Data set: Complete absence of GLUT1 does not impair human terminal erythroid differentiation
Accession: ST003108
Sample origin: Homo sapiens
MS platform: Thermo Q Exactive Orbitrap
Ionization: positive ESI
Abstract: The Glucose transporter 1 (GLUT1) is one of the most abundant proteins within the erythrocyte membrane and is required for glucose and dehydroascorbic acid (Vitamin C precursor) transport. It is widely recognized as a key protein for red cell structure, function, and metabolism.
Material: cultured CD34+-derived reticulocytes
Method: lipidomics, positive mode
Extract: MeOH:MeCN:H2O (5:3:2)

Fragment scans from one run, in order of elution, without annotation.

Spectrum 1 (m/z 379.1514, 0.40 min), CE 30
[(290.1841 65) (253.7329 58) (253.0334 63) (234.9717 61) (189.1406 66) (133.0017 70) (132.8938 61) (120.9658 74) (92.1029 100) (88.0334 55)]

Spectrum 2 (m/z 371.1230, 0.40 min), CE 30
[(371.1193 100) (362.0571 31) (310.6646 28) (310.0240 28) (285.0093 59) (207.0497 35) (207.0144 28) (180.9039 78) (92.1028 44) (92.0898 25) (91.0580 33) (73.0474 32)]

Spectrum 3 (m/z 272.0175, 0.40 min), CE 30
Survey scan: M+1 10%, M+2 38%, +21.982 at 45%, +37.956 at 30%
[(272.0171 21) (230.0067 13) (209.7707 6) (199.9962 14) (196.0123 9) (181.9857 100) (172.9857 17) (168.9908 18) (168.0063 11) (165.9911 9) (137.9023 6) (104.9925 6) (55.0847 5)]

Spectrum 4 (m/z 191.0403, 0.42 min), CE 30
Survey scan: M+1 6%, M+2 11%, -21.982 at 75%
[(191.0401 100) (173.0299 15) (149.0233 40) (140.8470 3) (135.0802 8) (113.9978 4) (92.1023 6) (81.0942 4)]

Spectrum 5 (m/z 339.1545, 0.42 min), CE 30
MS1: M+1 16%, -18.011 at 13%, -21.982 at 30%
[(339.1542 87) (179.1823 5) (120.8420 4) (92.1024 7) (74.9129 5) (62.9826 100)]

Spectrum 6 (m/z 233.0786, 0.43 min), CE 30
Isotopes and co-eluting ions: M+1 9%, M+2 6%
[(233.0784 47) (226.2352 16) (191.0439 20) (173.0328 20) (132.0064 20) (130.0862 100) (127.8698 16) (113.0835 29) (92.1014 43) (76.0227 14) (74.0972 15)]

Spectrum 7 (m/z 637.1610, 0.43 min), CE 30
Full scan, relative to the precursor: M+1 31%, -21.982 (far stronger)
[(637.1595 100) (292.9373 76) (268.1466 72) (173.8594 71)]

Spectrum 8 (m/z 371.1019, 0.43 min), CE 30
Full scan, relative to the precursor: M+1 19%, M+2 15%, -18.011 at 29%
[(371.1021 44) (285.0092 18) (186.0106 18) (157.9434 18) (157.9300 17) (94.9302 100) (92.1039 27) (91.0580 32) (60.9112 15) (59.0609 15)]

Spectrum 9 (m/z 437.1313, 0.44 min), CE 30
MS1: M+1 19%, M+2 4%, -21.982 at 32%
[(355.1254 100) (209.1180 30) (92.1040 22) (78.9563 68)]

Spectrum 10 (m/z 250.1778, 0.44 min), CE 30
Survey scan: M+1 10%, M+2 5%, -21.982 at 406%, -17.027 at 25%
[(250.1758 100) (154.0141 20) (95.8967 23) (94.9011 19) (92.1043 34) (53.9940 18) (51.9285 17)]

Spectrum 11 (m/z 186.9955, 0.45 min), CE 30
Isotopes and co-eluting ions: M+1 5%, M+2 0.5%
[(104.9927 100) (98.9848 7)]

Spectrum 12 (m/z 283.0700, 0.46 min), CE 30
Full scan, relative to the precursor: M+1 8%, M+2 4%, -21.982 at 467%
[(283.0696 100) (251.1809 2) (225.0433 2) (195.1416 2) (130.8468 2) (92.1056 3) (92.1009 2) (89.0602 3)]

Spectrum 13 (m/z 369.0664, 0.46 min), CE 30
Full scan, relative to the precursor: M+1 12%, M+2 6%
[(321.8557 56) (210.9553 51) (170.8949 55) (120.9670 100) (92.1054 55) (92.1005 75) (56.0256 44)]

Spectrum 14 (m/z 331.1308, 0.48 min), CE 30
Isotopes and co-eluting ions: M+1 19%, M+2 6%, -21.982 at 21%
[(143.8408 49) (134.1534 47) (92.1033 100)]

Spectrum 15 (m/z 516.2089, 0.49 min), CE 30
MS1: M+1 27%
[(475.3218 95) (114.7853 87) (108.1831 100) (74.4330 79) (65.6365 90) (63.1611 84) (61.8811 93) (51.5247 91)]

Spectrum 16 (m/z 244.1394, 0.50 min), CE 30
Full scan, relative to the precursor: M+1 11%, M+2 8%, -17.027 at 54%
[(203.0521 12) (179.0765 48) (161.0658 100) (160.0454 11) (143.0556 6) (142.0349 63) (137.0296 25) (120.9649 5) (119.0192 94) (101.0088 25) (92.1030 8)]

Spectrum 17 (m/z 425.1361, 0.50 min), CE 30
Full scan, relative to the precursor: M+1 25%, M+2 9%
[(425.1347 100) (310.2193 13) (195.2198 13) (190.9677 14) (184.8853 13) (156.8250 13) (137.8346 13) (119.0563 13) (59.0610 14)]

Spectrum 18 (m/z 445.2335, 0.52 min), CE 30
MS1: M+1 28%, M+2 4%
[(59.0613 100)]

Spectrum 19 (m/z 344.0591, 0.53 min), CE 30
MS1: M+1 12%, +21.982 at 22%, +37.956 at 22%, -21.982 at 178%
[(344.0576 60) (235.2235 42) (215.0164 100) (170.0428 83) (159.2023 37) (152.0313 59) (134.8503 37) (110.9159 38) (92.1053 78) (92.1002 57) (89.0607 41)]

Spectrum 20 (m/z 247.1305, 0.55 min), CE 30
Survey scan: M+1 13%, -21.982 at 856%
[(178.9106 18) (140.9941 21) (104.9930 100) (98.9847 36) (92.1042 51)]

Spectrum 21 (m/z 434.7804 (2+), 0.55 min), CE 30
[(525.9050 15) (485.2832 30) (434.7806 27) (334.7273 100) (304.9897 14) (207.6299 12) (202.1072 37) (193.1375 18) (123.1171 45) (102.0918 87) (92.1032 37) (90.4483 12) (81.0708 22) (78.6836 12)]

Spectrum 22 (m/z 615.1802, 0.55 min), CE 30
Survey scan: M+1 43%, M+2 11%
[(615.1802 100) (303.9668 15) (276.0010 17) (155.1550 15) (92.1054 22) (92.1005 20) (60.9109 13)]

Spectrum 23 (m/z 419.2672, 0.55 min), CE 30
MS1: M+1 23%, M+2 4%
[(419.2672 100) (387.0641 33) (369.8129 34) (316.9695 39) (209.1165 84) (135.0804 68) (108.8950 39) (64.9899 27) (64.0098 22)]

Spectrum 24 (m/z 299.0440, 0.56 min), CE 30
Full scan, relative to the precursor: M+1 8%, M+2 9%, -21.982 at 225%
[(299.0430 100) (263.2718 5) (196.0951 14) (109.9560 5) (107.8925 5) (92.1026 8)]

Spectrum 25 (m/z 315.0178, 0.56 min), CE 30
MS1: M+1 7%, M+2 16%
[(315.0167 100) (103.9655 25) (83.0674 24) (65.0479 22) (59.0612 25)]

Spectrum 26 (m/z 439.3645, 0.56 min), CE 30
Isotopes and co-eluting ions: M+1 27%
[(402.9860 13) (201.8312 11) (153.0824 10) (128.1041 11) (92.1037 18) (90.1100 12) (59.0613 100) (56.0870 8)]

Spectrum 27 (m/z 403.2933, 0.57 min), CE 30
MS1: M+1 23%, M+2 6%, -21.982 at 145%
[(403.2921 100) (369.9535 17) (283.0218 16) (206.9937 18) (92.1023 60)]

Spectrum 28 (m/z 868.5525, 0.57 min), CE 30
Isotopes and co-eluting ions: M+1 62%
[(825.1531 100) (779.9055 91) (708.4850 92) (217.0315 80)]

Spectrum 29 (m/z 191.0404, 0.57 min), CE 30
[(191.0403 38) (155.1715 7) (149.0233 100) (135.0803 18) (53.9325 5)]

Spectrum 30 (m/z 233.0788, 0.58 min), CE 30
[(233.0783 20) (192.0419 24) (191.9808 14) (191.0430 28) (185.0927 12) (173.0332 36) (132.9900 19) (132.0065 30) (130.0864 100) (114.9386 12) (92.1036 14)]
